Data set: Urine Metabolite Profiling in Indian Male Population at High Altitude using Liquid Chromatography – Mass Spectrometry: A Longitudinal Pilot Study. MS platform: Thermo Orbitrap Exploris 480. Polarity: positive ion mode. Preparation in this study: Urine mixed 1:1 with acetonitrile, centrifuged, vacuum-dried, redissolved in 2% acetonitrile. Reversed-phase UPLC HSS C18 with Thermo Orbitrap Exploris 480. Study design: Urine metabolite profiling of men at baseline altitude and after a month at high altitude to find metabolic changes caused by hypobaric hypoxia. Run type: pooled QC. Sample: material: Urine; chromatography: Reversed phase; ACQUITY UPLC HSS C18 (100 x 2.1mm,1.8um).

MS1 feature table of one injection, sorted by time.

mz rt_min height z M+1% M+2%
301.1187 6.70 5.8e6 - - -
414.2494 6.70 5.7e6 - - -
287.1969 6.70 4.7e6 - - -
197.0811 6.70 4.5e6 - - -
412.2338 6.70 4.5e6 - - -
272.1604 6.70 3.9e6 - - -
258.1339 6.70 3.7e6 - - -
289.1651 6.70 3.4e6 - - -
330.1916 6.70 2.6e6 - - -
374.1638 6.70 2.5e6 - - -
356.2437 6.71 1.6e7 1 20 -
206.0815 6.71 1.4e7 - - -
247.1332 6.71 1.3e7 - - -
789.3810 6.71 6.7e6 - - -
334.2051 6.71 6.7e6 - - -
547.2143 6.71 5.4e6 - - -
303.1629 6.71 5.4e6 - - -
135.1170 6.71 3.9e6 - - -
183.1382 6.71 2.7e6 - - -
264.1231 6.71 2.3e6 - - -
317.1136 6.73 2.0e7 - - -
568.2396 6.73 1.7e7 - - -
292.1946 6.73 1.6e7 - - -
225.1125 6.73 1.2e7 - - -
418.1716 6.73 9.4e6 - - -
290.1789 6.73 7.8e6 - - -
441.1764 6.73 5.4e6 - - -
435.2531 6.73 5.3e6 - - -
351.2173 6.73 5.2e6 - - -
243.1231 6.73 5.2e6 - - -
189.0913 6.73 4.6e6 - - -
372.1846 6.73 3.9e6 - - -
437.1449 6.73 3.8e6 - - -
323.1970 6.73 3.5e6 - - -
149.0599 6.73 2.7e6 - - -
130.0499 6.75 1.7e7 - - -
195.1382 6.75 1.4e7 - - -
149.1327 6.75 1.3e7 - - -
429.1739 6.75 1.3e7 - - -
467.2242 6.75 1.2e7 - - -
193.1226 6.75 1.1e7 - - -
364.1972 6.75 9.9e6 - - -
147.0763 6.75 9.1e6 - - -
387.1657 6.75 8.7e6 - - -
515.1879 6.75 7.9e6 - - -
213.1488 6.75 7.7e6 - - -
452.2498 6.75 7.6e6 - - -
177.1277 6.75 6.8e6 - - -
447.0930 6.75 6.7e6 - - -
165.0912 6.75 6.1e6 - - -
408.1871 6.75 5.5e6 1 42 -
231.1384 6.75 5.3e6 - - -
362.2544 6.75 5.0e6 - - -
417.2129 6.75 4.9e6 - - -
167.1433 6.75 4.4e6 - - -
443.1922 6.75 4.1e6 - - -
296.1860 6.75 3.8e6 - - -
229.1227 6.75 3.6e6 - - -
223.1696 6.75 3.4e6 - - -
392.1922 6.75 3.1e6 - - -
147.1170 6.75 3.0e6 - - -
199.1332 6.75 3.0e6 - - -
593.2352 6.75 2.5e6 - - -
165.1276 6.75 2.4e6 - - -
346.2594 6.75 2.1e6 - - -
435.2233 6.75 2.0e6 - - -
370.2230 6.76 1.2e7 - - -
449.2321 6.76 1.1e7 - - -
279.1231 6.76 3.4e6 - - -
444.2236 6.78 1.3e7 - - -
474.1976 6.78 9.5e6 - - -
360.2387 6.78 9.0e6 - - -
142.1228 6.78 8.7e6 - - -
225.1601 6.78 7.7e6 - - -
145.0610 6.78 5.5e6 - - -
314.1966 6.78 5.4e6 - - -
226.1441 6.78 5.4e6 - - -
314.1790 6.78 3.0e6 - - -
473.2322 6.79 1.0e7 1 40 -
226.3723 6.79 7.4e6 - - -
318.2279 6.79 6.4e6 - - -
414.2492 6.79 4.5e6 - - -
180.1385 6.79 3.2e6 - - -
308.1531 6.81 8.7e6 - - -
362.2001 6.81 6.6e6 - - -
492.2447 6.81 4.4e6 - - -
161.0599 6.81 4.2e6 - - -
476.2133 6.81 3.7e6 - - -
375.2020 6.81 3.3e6 - - -
287.1994 6.83 1.7e7 - - -
346.2051 6.83 1.2e7 - - -
432.3481 6.83 7.6e6 - - -
269.1750 6.83 3.8e6 - - -
445.2077 6.83 2.9e6 - - -
459.2229 6.83 2.4e6 - - -
144.1021 6.83 2.2e6 - - -
181.0862 6.84 1.7e7 - - -
265.1438 6.84 1.6e7 - - -
330.1738 6.84 1.6e7 - - -
247.1332 6.84 1.1e7 1 20 -
463.1581 6.84 9.5e6 - - -
554.2350 6.84 8.6e6 - - -
163.0756 6.84 6.6e6 - - -
346.2229 6.84 4.8e6 - - -
226.3697 6.84 4.4e6 - - -
205.1226 6.84 3.8e6 - - -
228.1961 6.86 2.0e7 - - -
452.1922 6.86 1.6e7 1 27 -
209.1175 6.86 1.4e7 - - -
460.2186 6.86 1.0e7 - - -
176.0708 6.86 8.8e6 - - -
267.1958 6.86 4.4e6 - - -
320.1859 6.86 4.2e6 - - -
342.1916 6.86 3.7e6 - - -
392.2286 6.86 2.2e6 - - -
450.1766 6.88 1.4e7 1 20 -
191.1069 6.88 1.1e7 - - -
427.1969 6.88 7.3e6 - - -
532.2218 6.88 6.5e6 - - -
133.0650 6.88 6.0e6 - - -
320.1495 6.88 5.8e6 - - -
488.2497 6.88 5.8e6 - - -
208.0971 6.88 4.7e6 - - -
257.1752 6.88 4.4e6 - - -
466.2078 6.88 4.0e6 - - -
191.1433 6.88 3.6e6 - - -
402.2128 6.88 3.2e6 - - -
313.1650 6.88 3.1e6 - - -
189.0946 6.88 3.0e6 - - -
480.2444 6.88 2.9e6 - - -
284.1496 6.88 2.5e6 - - -
385.1500 6.88 2.2e6 - - -
464.2498 6.89 1.4e7 1 20 -
535.1931 6.89 1.1e7 - - -
299.1281 6.89 9.8e6 - - -
253.1802 6.89 8.1e6 - - -
475.1607 6.89 6.5e6 - - -
466.2654 6.89 5.6e6 - - -
413.2178 6.89 5.2e6 - - -
478.2289 6.89 5.2e6 - - -
415.2334 6.89 4.5e6 - - -
431.2283 6.89 4.4e6 - - -
353.2329 6.89 4.1e6 - - -
502.2291 6.89 3.9e6 - - -
595.2506 6.89 3.9e6 - - -
175.1119 6.89 3.8e6 - - -
273.2064 6.89 3.5e6 - - -
203.1797 6.89 3.5e6 - - -
143.1068 6.89 3.4e6 - - -
385.1863 6.89 3.4e6 - - -
261.1237 6.89 3.3e6 - - -
475.2654 6.89 3.3e6 - - -
304.1583 6.89 3.2e6 - - -
271.1908 6.89 2.6e6 - - -
288.1267 6.89 2.5e6 - - -
167.0704 6.89 2.4e6 - - -
402.1766 6.89 2.4e6 - - -
449.2134 6.89 2.1e6 - - -
325.1650 6.89 2.1e6 - - -
380.1921 6.91 1.6e7 - - -
195.1018 6.91 1.6e7 - - -
283.1656 6.91 1.6e7 1 19 12
211.1331 6.91 1.1e7 1 15 -
462.2341 6.91 9.1e6 - - -
591.3184 6.91 7.3e6 - - -
454.2079 6.91 4.3e6 - - -
221.1903 6.91 4.1e6 - - -
387.1658 6.91 3.6e6 - - -
551.2605 6.91 3.5e6 - - -
278.1427 6.91 3.5e6 - - -
394.2078 6.91 3.3e6 - - -
343.1756 6.91 3.2e6 - - -
329.1963 6.91 2.9e6 - - -
361.1865 6.91 2.7e6 - - -
386.1638 6.91 2.7e6 - - -
354.1917 6.91 2.5e6 - - -
109.1013 6.91 2.4e6 - - -
370.1864 6.91 2.1e6 - - -
345.1912 6.91 2.0e6 - - -
356.2437 6.92 1.6e7 1 23 -
507.2809 6.92 1.5e7 - - -
295.1656 6.92 1.2e7 1 17 -
262.0633 6.92 1.2e7 - - -
165.0912 6.92 1.0e7 - - -
226.1441 6.92 1.0e7 - - -
489.2702 6.92 1.0e7 - - -
448.2184 6.92 8.9e6 - - -
193.1225 6.92 8.6e6 - - -
290.1425 6.92 7.5e6 - - -
312.1810 6.92 5.6e6 - - -
359.2071 6.92 5.0e6 - - -
447.1980 6.92 4.6e6 - - -
341.1963 6.92 4.4e6 - - -
323.1857 6.92 4.0e6 - - -
365.2328 6.92 3.6e6 - - -
454.2288 6.92 2.8e6 - - -
340.2123 6.92 2.4e6 - - -
576.3025 6.92 2.4e6 - - -
384.2387 6.92 2.3e6 - - -
245.1539 6.92 2.3e6 - - -
251.2009 6.92 2.2e6 - - -
181.1226 6.92 2.2e6 - - -
558.2916 6.92 2.1e6 - - -
478.2655 6.94 1.5e7 1 20 -
515.2242 6.94 1.4e7 - - -
422.2028 6.94 1.1e7 - - -
448.2549 6.94 1.0e7 - - -
496.2760 6.94 9.3e6 - - -
267.1231 6.94 9.1e6 - - -
415.1970 6.94 8.6e6 1 25 -
378.1764 6.94 7.8e6 - - -
324.1810 6.94 6.4e6 - - -
219.1746 6.94 6.4e6 - - -
276.1632 6.94 6.0e6 - - -
219.1382 6.94 6.0e6 - - -
479.2496 6.94 4.4e6 - - -
286.1653 6.94 4.2e6 - - -
289.1650 6.94 4.1e6 - - -
550.3233 6.94 3.5e6 - - -
268.1548 6.94 3.2e6 - - -
159.1170 6.94 3.1e6 - - -
494.2603 6.94 3.0e6 - - -
297.2064 6.94 2.5e6 - - -
272.1860 6.94 2.5e6 - - -
449.2391 6.94 2.5e6 - - -
207.1382 6.94 2.3e6 - - -
461.2388 6.94 2.2e6 - - -
493.2397 6.96 1.0e7 - - -
433.2076 6.96 9.0e6 1 27 -
167.1069 6.96 5.1e6 - - -
273.1813 6.96 2.8e6 - - -
255.1959 6.96 2.6e6 - - -
455.1901 6.96 2.3e6 - - -
249.1125 6.97 1.4e7 - - -
463.1929 6.97 1.1e7 - - -
446.2391 6.97 1.0e7 - - -
429.2127 6.97 9.8e6 1 40 -
309.1843 6.97 9.7e6 - - -
423.1657 6.97 6.0e6 - - -
522.2915 6.97 5.5e6 - - -
147.0808 6.97 5.5e6 - - -
451.1948 6.97 4.9e6 - - -
246.2067 6.97 4.4e6 - - -
201.1277 6.97 4.1e6 - - -
395.1705 6.97 2.3e6 - - -
602.3001 6.99 1.6e7 - - -
386.2542 6.99 1.1e7 - - -
619.3959 6.99 6.6e6 - - -
372.2022 6.99 4.1e6 - - -
226.3707 7.00 9.1e6 - - -
333.2064 7.00 7.5e6 - - -
197.1539 7.00 3.8e6 - - -
283.1908 7.00 3.2e6 - - -
229.1260 7.00 2.9e6 - - -
504.1906 7.00 2.6e6 - - -
505.2650 7.00 2.5e6 - - -
163.1483 7.00 2.3e6 - - -
321.1722 7.00 2.0e6 - - -
241.1801 7.02 1.6e7 - - -
457.2054 7.02 1.1e7 - - -
245.0924 7.02 1.0e7 - - -
603.3142 7.02 7.6e6 - - -
205.1590 7.02 7.5e6 - - -
524.2499 7.02 7.2e6 - - -
408.2236 7.02 7.1e6 - - -
525.2703 7.02 5.8e6 - - -
301.2158 7.02 5.6e6 - - -
480.2809 7.02 4.5e6 - - -
241.1438 7.02 4.4e6 - - -
360.1845 7.02 4.2e6 - - -
531.2807 7.02 3.7e6 - - -
632.3644 7.04 1.1e7 - - -
201.1318 7.04 1.1e7 - - -
456.1872 7.04 9.5e6 1 20 -
149.0235 7.04 8.3e6 - - -
246.1526 7.04 8.0e6 - - -
499.1931 7.04 6.4e6 - - -
548.3075 7.04 6.2e6 - - -
441.2234 7.04 4.9e6 - - -
125.0963 7.04 4.8e6 - - -
548.2824 7.04 4.4e6 - - -
444.2963 7.04 4.0e6 - - -
187.1484 7.04 3.1e6 - - -
312.1812 7.04 2.1e6 - - -
490.2652 7.05 1.9e7 1 24 -
402.2857 7.05 1.1e7 1 25 -
130.0653 7.05 1.1e7 - - -
558.2915 7.05 1.0e7 - - -
365.2328 7.05 9.4e6 - - -
489.2702 7.05 8.2e6 - - -
495.2557 7.05 8.1e6 - - -
370.2594 7.05 8.0e6 - - -
428.1922 7.05 7.8e6 - - -
444.2235 7.05 7.4e6 1 31 -
442.2079 7.05 7.1e6 - - -
424.2008 7.05 7.0e6 - - -
290.1790 7.05 5.6e6 - - -
520.2760 7.05 5.2e6 - - -
347.2219 7.05 5.2e6 - - -
425.1813 7.05 3.6e6 - - -
357.1916 7.05 3.3e6 - - -
441.2133 7.05 3.2e6 - - -
459.2234 7.05 2.3e6 - - -
322.1652 7.07 1.3e7 - - -
500.2862 7.07 8.6e6 1 29 -
494.2393 7.07 8.5e6 1 30 -
424.2186 7.07 6.9e6 - - -
374.1639 7.07 6.9e6 - - -
215.1433 7.07 6.8e6 - - -
149.0599 7.07 5.8e6 - - -
380.1921 7.07 5.8e6 - - -
352.2125 7.07 5.3e6 - - -
534.2914 7.07 4.8e6 - - -
466.3172 7.07 3.9e6 - - -
270.1704 7.07 3.0e6 - - -
574.1957 7.07 2.8e6 - - -
497.2783 7.07 2.1e6 - - -
398.2544 7.09 9.0e6 - - -
532.2218 7.09 7.9e6 - - -
653.4011 7.09 6.8e6 - - -
203.1433 7.09 4.5e6 - - -
374.2179 7.09 3.4e6 - - -
293.2116 7.09 2.9e6 - - -
502.1926 7.09 2.8e6 - - -
128.0456 7.09 2.1e6 - - -
213.1488 7.10 1.5e7 - - -
251.1281 7.10 1.5e7 1 16 -
295.1656 7.10 1.3e7 1 18 -
462.2341 7.10 1.2e7 - - -
270.1528 7.10 6.7e6 - - -
247.1332 7.10 6.2e6 - - -
325.2015 7.10 5.2e6 - - -
505.2400 7.10 3.6e6 - - -
371.1707 7.10 3.5e6 - - -
471.1869 7.10 2.3e6 - - -
173.1327 7.10 2.1e6 - - -
332.2438 7.12 9.4e6 - - -
527.2858 7.12 7.5e6 - - -
273.1813 7.12 6.6e6 - - -
342.2279 7.12 4.1e6 - - -
487.2545 7.12 3.2e6 - - -
503.2244 7.12 2.4e6 - - -
500.2497 7.12 2.2e6 - - -
368.1531 7.13 2.0e7 1 19 -
472.2184 7.13 1.7e7 - - -
511.2838 7.13 1.1e7 - - -
460.2184 7.13 8.8e6 - - -
529.2950 7.13 8.6e6 - - -
360.2750 7.13 7.5e6 - - -
446.2029 7.13 7.1e6 - - -
268.1004 7.13 6.2e6 - - -
241.1438 7.13 5.2e6 - - -
334.2017 7.13 5.1e6 - - -
207.1018 7.13 4.3e6 - - -
453.2105 7.13 3.8e6 - - -
373.1861 7.13 3.7e6 - - -
392.1923 7.13 3.3e6 - - -
109.1013 7.13 2.9e6 - - -
145.1014 7.13 2.3e6 - - -
552.3386 7.13 2.2e6 - - -
404.1921 7.15 2.0e7 1 20 -
416.1558 7.15 1.9e7 1 18 -
239.1645 7.15 1.0e7 1 13 -
223.0968 7.15 5.4e6 - - -
477.2629 7.15 5.1e6 - - -
318.2101 7.15 4.3e6 - - -
492.2808 7.15 2.7e6 - - -
361.1862 7.15 2.7e6 - - -
430.2078 7.15 2.3e6 - - -
628.3696 7.17 9.7e6 - - -
292.1581 7.17 9.3e6 - - -
145.0649 7.17 9.1e6 - - -
220.0971 7.17 7.4e6 - - -
476.1920 7.17 6.7e6 - - -
473.2389 7.17 5.9e6 - - -
478.2078 7.17 5.8e6 1 44 -
295.1543 7.17 4.4e6 - - -
501.2630 7.17 4.3e6 - - -
261.1852 7.17 3.8e6 - - -
418.2442 7.17 3.1e6 - - -
277.1437 7.17 2.9e6 - - -
546.2553 7.18 1.8e7 1 25 -
498.2704 7.18 1.1e7 - - -
241.1801 7.18 9.8e6 - - -
544.3123 7.18 7.2e6 - - -
372.2749 7.18 7.1e6 - - -
295.2270 7.18 5.8e6 - - -
466.3172 7.18 5.4e6 - - -
353.1964 7.18 3.4e6 - - -
290.1424 7.18 3.3e6 - - -
645.3836 7.18 3.1e6 - - -
181.0861 7.18 3.1e6 - - -
316.2122 7.18 3.1e6 - - -
381.1911 7.18 2.9e6 - - -
305.1788 7.18 2.9e6 - - -
562.3232 7.18 2.7e6 - - -
626.3539 7.18 2.6e6 - - -
335.1858 7.18 2.6e6 - - -
197.0811 7.18 2.5e6 - - -
435.2232 7.20 1.7e7 - - -
